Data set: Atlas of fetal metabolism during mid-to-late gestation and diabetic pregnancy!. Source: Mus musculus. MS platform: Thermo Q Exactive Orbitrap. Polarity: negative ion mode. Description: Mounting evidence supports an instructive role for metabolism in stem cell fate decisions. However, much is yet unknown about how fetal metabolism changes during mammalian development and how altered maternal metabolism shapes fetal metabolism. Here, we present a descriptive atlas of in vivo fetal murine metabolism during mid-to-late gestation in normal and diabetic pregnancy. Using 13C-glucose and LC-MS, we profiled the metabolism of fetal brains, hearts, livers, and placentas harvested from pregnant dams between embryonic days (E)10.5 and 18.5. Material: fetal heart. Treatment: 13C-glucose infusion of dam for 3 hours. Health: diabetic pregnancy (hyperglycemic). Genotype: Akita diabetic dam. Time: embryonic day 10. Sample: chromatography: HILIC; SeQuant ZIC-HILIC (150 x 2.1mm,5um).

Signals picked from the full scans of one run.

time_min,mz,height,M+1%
1.42,653.299,6.7e6,38
1.42,681.293,3.2e6,33
1.42,971.569,2.3e6,61
1.42,666.057,1.1e6,33
1.42,332.173,7.8e5,-
1.42,417.208,7.5e5,-
1.42,311.142,7.0e5,-
1.47,485.280,3.5e8,32
1.47,325.183,4.5e7,20
1.47,339.198,3.0e7,19
1.47,697.288,2.3e7,36
1.47,337.310,2.3e6,26
1.47,255.119,1.7e6,-
1.47,303.198,1.4e6,-
1.47,326.146,1.2e6,-
1.47,470.255,1.2e6,-
1.47,326.269,1.2e6,-
1.47,564.342,1.1e6,-
1.47,283.390,1.0e6,-
1.47,77.478,1.0e6,-
1.47,353.199,9.9e5,-
1.47,485.564,9.3e5,-
1.47,335.151,9.1e5,-
1.47,323.168,8.7e5,-
1.47,121.321,8.6e5,-
1.47,309.279,8.4e5,-
1.47,381.230,8.0e5,-
1.47,565.346,7.7e5,-
1.47,678.294,6.9e5,-
1.47,510.283,5.6e5,-
1.47,353.305,5.5e5,-
1.47,421.224,5.5e5,-
1.47,353.214,5.4e5,-
1.52,283.263,2.8e8,19
1.52,547.280,7.2e7,32
1.52,281.248,5.3e7,18
1.52,311.167,3.9e7,19
1.52,297.152,1.2e7,17
1.52,269.248,1.0e7,18
1.52,255.189,7.9e6,-
1.52,255.243,5.4e6,-
1.52,298.237,5.3e6,22
1.52,265.147,4.8e6,14
1.52,279.232,4.4e6,20
1.52,293.178,2.4e6,-
1.52,227.241,2.3e6,-
1.52,267.232,2.3e6,17
1.52,483.274,2.1e6,35
1.52,255.254,1.8e6,-
1.52,227.108,1.7e6,-
1.52,335.185,1.6e6,-
1.52,539.502,1.6e6,-
1.52,485.162,1.6e6,29
1.52,309.173,1.5e6,-
1.52,357.300,1.5e6,-
1.52,356.279,1.4e6,-
1.52,469.247,1.2e6,-
1.52,313.077,1.2e6,-
1.52,256.281,1.2e6,-
1.52,401.325,1.0e6,-
1.52,321.209,1.0e6,-
1.52,337.204,9.6e5,-
1.52,309.152,9.4e5,-
1.52,403.305,8.5e5,-
1.52,227.153,8.5e5,-
1.52,295.263,7.3e5,-
1.52,484.999,6.5e5,-
1.52,70.816,5.8e5,-
1.52,337.183,5.7e5,-
1.52,384.311,4.8e5,-
1.56,255.232,1.4e9,17
1.56,227.200,6.3e8,14
1.56,447.132,2.6e7,18
1.56,297.242,1.7e7,15
1.56,241.216,1.2e7,18
1.56,269.211,1.2e7,16
1.56,248.079,1.1e7,20
1.56,253.216,9.1e6,19
1.56,299.258,5.0e6,19
1.56,511.471,4.3e6,30
1.56,449.149,4.3e6,24
1.56,483.440,3.9e6,29
1.56,311.221,2.2e6,-
1.56,295.226,2.1e6,-
1.56,585.508,2.1e6,32
1.56,283.227,1.9e6,-
1.56,239.059,1.8e6,-
1.56,239.200,1.7e6,-
1.56,283.209,1.6e6,-
1.56,534.487,1.4e6,47
1.56,613.538,1.2e6,-
1.56,275.168,1.2e6,-
1.56,506.455,1.0e6,-
1.56,485.390,9.7e5,-
1.56,508.471,9.4e5,-
1.56,303.232,8.9e5,-
1.56,536.502,8.7e5,-
1.56,557.476,8.2e5,-
1.56,267.195,7.4e5,-
1.56,343.247,7.3e5,-
